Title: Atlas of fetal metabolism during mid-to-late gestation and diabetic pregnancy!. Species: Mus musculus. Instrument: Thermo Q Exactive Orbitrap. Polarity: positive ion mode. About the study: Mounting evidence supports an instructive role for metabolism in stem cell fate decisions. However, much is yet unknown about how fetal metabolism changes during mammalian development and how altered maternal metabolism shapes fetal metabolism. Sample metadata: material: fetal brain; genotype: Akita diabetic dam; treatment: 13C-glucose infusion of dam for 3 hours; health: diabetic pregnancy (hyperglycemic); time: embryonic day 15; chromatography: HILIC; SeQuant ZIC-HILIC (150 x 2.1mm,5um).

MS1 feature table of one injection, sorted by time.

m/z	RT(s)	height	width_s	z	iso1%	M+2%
161.0731	701	4.4e4	17	-	-	-
144.1015	701	3.5e4	38	-	-	-
205.0919	701	2.9e4	25	-	-	-
545.9784	701	2.4e4	24	-	-	-
562.9917	701	2.2e4	28	-	-	-
243.1569	701	2.1e4	31	-	-	-
581.0025	701	1.5e4	28	-	-	-
585.9578	701	1.4e4	28	-	-	-
161.1555	701	1.0e4	21	-	-	-
164.1276	701	9.9e3	52	-	-	-
545.9620	701	9.1e3	28	-	-	-
223.0896	701	8.7e3	18	-	-	-
161.1164	701	7.7e3	17	-	-	-
193.0013	701	6.3e3	69	-	-	-
220.1323	701	5.5e3	45	-	-	-
161.1498	705	4.0e4	25	-	-	-
161.1208	705	3.1e4	28	-	-	-
162.1251	705	2.9e4	25	-	-	-
161.1339	705	1.9e4	24	-	-	-
196.1173	705	1.3e4	52	-	-	-
281.0861	705	1.1e4	21	-	-	-
643.9410	705	6.7e3	14	-	-	-
186.9114	705	6.2e3	52	-	-	-
137.9835	708	2.7e4	87	-	-	-
188.1386	708	1.5e4	25	-	-	-
205.1177	708	1.1e4	45	-	-	-
161.1189	708	1.0e4	24	-	-	-
212.1220	708	8.3e3	25	-	-	-
244.0326	708	6.9e3	63	-	-	-
242.9061	708	6.9e3	52	-	-	-
286.2001	708	5.8e3	31	-	-	-
183.9742	708	5.1e3	25	-	-	-
118.0903	708	5.0e3	42	-	-	-
201.9722	711	1.3e4	83	-	-	-
242.9985	711	1.3e4	73	-	-	-
254.1602	711	9.0e3	39	-	-	-
432.8852	711	6.2e3	52	-	-	-
319.1595	715	1.4e4	24	-	-	-
226.9357	715	7.6e3	35	-	-	-
197.0080	715	7.5e3	56	-	-	-
396.9144	715	7.0e3	35	-	-	-
165.0700	715	6.5e3	70	-	-	-
177.0541	715	6.3e3	56	-	-	-
184.9196	715	5.7e3	17	-	-	-
216.1224	715	5.1e3	17	-	-	-
198.0067	715	5.0e3	17	-	-	-
161.0917	715	4.8e3	21	-	-	-
325.1591	719	7.4e4	28	1	14	-
261.1200	719	4.2e4	93	-	-	-
186.9435	719	2.1e4	63	-	-	-
168.9455	719	1.9e4	70	-	-	-
163.0323	719	1.6e4	73	-	-	-
223.9536	719	1.5e4	76	-	-	-
354.0343	719	1.1e4	76	-	-	-
158.9216	719	1.1e4	97	-	-	-
277.0938	719	1.0e4	83	-	-	-
290.0334	719	9.8e3	66	-	-	-
222.9201	719	8.9e3	59	-	-	-
487.2111	719	7.7e3	14	-	-	-
391.9591	719	7.3e3	59	-	-	-
313.9820	719	6.1e3	32	-	-	-
184.8886	719	6.1e3	21	-	-	-
370.9803	719	5.8e3	28	-	-	-
215.0757	719	5.6e3	17	-	-	-
418.8915	719	4.4e3	17	-	-	-
193.0942	722	6.1e4	39	-	-	-
128.9533	722	5.5e4	76	-	-	-
164.9296	722	3.4e4	80	-	-	-
122.0062	722	3.0e4	77	-	-	-
144.9270	722	2.6e4	73	-	-	-
347.1408	722	1.8e4	28	-	-	-
162.9286	722	1.8e4	73	-	-	-
203.0521	722	1.7e4	32	-	-	-
197.0163	722	1.7e4	70	-	-	-
202.9210	722	1.5e4	66	-	-	-
274.0559	722	1.2e4	80	-	-	-
405.1979	722	1.0e4	86	-	-	-
297.9595	722	1.0e4	73	-	-	-
219.9824	722	9.7e3	66	-	-	-
162.9064	722	9.5e3	32	-	-	-
212.0326	722	9.4e3	66	-	-	-
400.8858	722	8.1e3	53	-	-	-
322.9086	722	7.7e3	59	-	-	-
178.9856	722	7.2e3	76	-	-	-
143.0481	722	6.5e3	31	-	-	-
201.1230	722	5.8e3	28	-	-	-
280.9828	722	5.7e3	49	-	-	-
209.0683	726	3.5e4	35	-	-	-
120.9721	726	2.5e4	70	-	-	-
203.9551	726	1.6e4	76	-	-	-
202.0679	726	1.1e4	39	-	-	-
239.9315	726	1.0e4	66	-	-	-
274.9929	726	6.8e3	31	-	-	-
126.0524	726	5.7e3	18	-	-	-
256.0580	729	2.1e4	83	-	-	-
275.0899	729	1.6e4	70	-	-	-
291.0674	729	1.0e4	83	-	-	-
351.9359	729	7.4e3	53	-	-	-
198.0005	733	1.0e4	80	-	-	-
273.9589	733	9.8e3	66	-	-	-
221.0165	733	7.4e3	70	-	-	-
191.0761	736	2.0e5	17	-	-	-
147.1307	736	1.5e5	17	-	-	-
250.0500	736	1.1e5	133	-	-	-
209.0742	736	5.1e4	17	-	-	-
84.0809	736	5.0e4	14	-	-	-
235.0795	736	4.4e4	110	-	-	-
231.0684	736	3.1e4	14	-	-	-
289.0523	736	2.9e4	14	-	-	-
266.0777	736	2.9e4	14	-	-	-
252.0478	736	8.0e3	45	-	-	-
146.1172	736	7.2e3	31	-	-	-
315.1989	740	7.2e4	13	-	-	-
185.0681	740	5.3e4	14	-	-	-
337.1808	740	5.1e4	13	-	-	-
251.1342	740	4.6e4	20	-	-	-
315.1865	740	4.3e4	13	-	-	-
210.1079	740	4.3e4	17	-	-	-
317.2171	740	4.2e4	16	-	-	-
267.1118	740	3.2e4	20	-	-	-
226.0854	740	3.0e4	20	-	-	-
399.1430	740	2.6e4	123	-	-	-
267.0705	740	2.6e4	14	-	-	-
337.1682	740	2.4e4	13	-	-	-
331.1638	740	2.3e4	13	-	-	-
147.1351	740	2.0e4	20	-	-	-
207.0913	740	1.6e4	40	-	-	-
621.0660	740	1.2e4	47	-	-	-
216.0658	740	9.5e3	93	-	-	-
170.1283	740	9.0e3	90	-	-	-
118.0521	740	8.1e3	21	-	-	-
147.0940	743	2.2e5	27	-	-	-
147.1051	743	1.9e5	20	-	-	-
147.0913	743	1.8e5	23	-	-	-
490.1636	743	1.6e5	33	1	19	-
147.1074	743	1.4e5	27	-	-	-
212.1275	743	1.3e5	77	1	7	-
152.0468	743	1.0e5	927	-	-	-
212.1044	743	8.6e4	68	-	-	-
129.1020	743	7.5e4	27	-	-	-
147.0979	743	5.2e4	27	-	-	-
512.1455	743	5.1e4	33	1	17	-
147.1219	743	4.4e4	33	-	-	-
340.1885	743	3.6e4	30	-	-	-
423.1812	743	2.2e4	23	-	-	-
225.0893	743	2.0e4	33	-	-	-
260.1708	743	1.9e4	30	-	-	-
636.2542	743	1.6e4	23	-	-	-
130.0463	743	1.3e4	30	-	-	-
130.0692	743	1.2e4	23	-	-	-
213.0641	743	9.1e3	40	-	-	-
191.1020	746	1.8e5	27	1	7	-
212.1296	746	1.3e5	34	1	7	-
84.0812	746	1.3e5	23	-	-	-
212.1138	746	3.3e4	44	-	-	-
621.5673	746	3.1e4	36	-	-	-
212.0777	746	2.8e4	50	-	-	-
506.1269	746	2.8e4	30	-	-	-
329.0036	746	2.6e4	362	-	-	-
833.2078	746	2.0e4	27	-	-	-
827.1963	746	1.8e4	20	-	-	-
112.0757	746	1.7e4	27	-	-	-
171.1371	746	1.4e4	129	-	-	-
157.1218	746	1.0e4	136	-	-	-
118.1201	746	9.3e3	458	-	-	-
198.1229	746	8.9e3	513	-	-	-
147.0662	749	2.3e5	27	1	9	-
147.1611	749	1.6e5	16	1	10	-
322.0557	749	1.0e5	23	-	-	-
322.1386	749	8.2e4	16	-	-	-
322.0954	749	8.2e4	20	-	-	-
212.1786	749	8.0e4	27	-	-	-
679.2674	749	6.9e4	20	1	26	-
687.1086	749	5.9e4	27	1	27	-
322.2327	749	5.8e4	16	-	-	-
240.1415	749	5.7e4	560	-	-	-
147.1372	749	5.4e4	30	-	-	-
811.2248	749	4.3e4	20	1	43	-
147.1257	749	4.3e4	27	-	-	-
322.0071	749	3.8e4	16	-	-	-
177.1017	749	3.8e4	40	-	-	-
385.2430	749	3.7e4	16	-	-	-
327.0923	749	3.5e4	20	-	-	-
380.1900	749	3.5e4	67	-	-	-
204.1337	749	3.1e4	23	-	-	-
546.1573	749	3.0e4	20	-	-	-
240.0494	749	2.8e4	20	-	-	-
186.1231	749	2.2e4	30	-	-	-
935.3531	749	2.2e4	13	-	-	-
176.0334	749	2.1e4	17	-	-	-
84.0437	749	1.9e4	13	-	-	-
322.1561	749	1.9e4	16	-	-	-
473.1970	749	1.7e4	13	-	-	-
166.0492	749	1.6e4	30	-	-	-
262.1427	749	1.3e4	215	-	-	-
104.0721	749	1.3e4	23	-	-	-
201.1117	749	1.2e4	58	-	-	-
432.2551	749	1.2e4	16	-	-	-
206.1018	749	1.2e4	214	-	-	-
183.1012	749	1.1e4	50	-	-	-
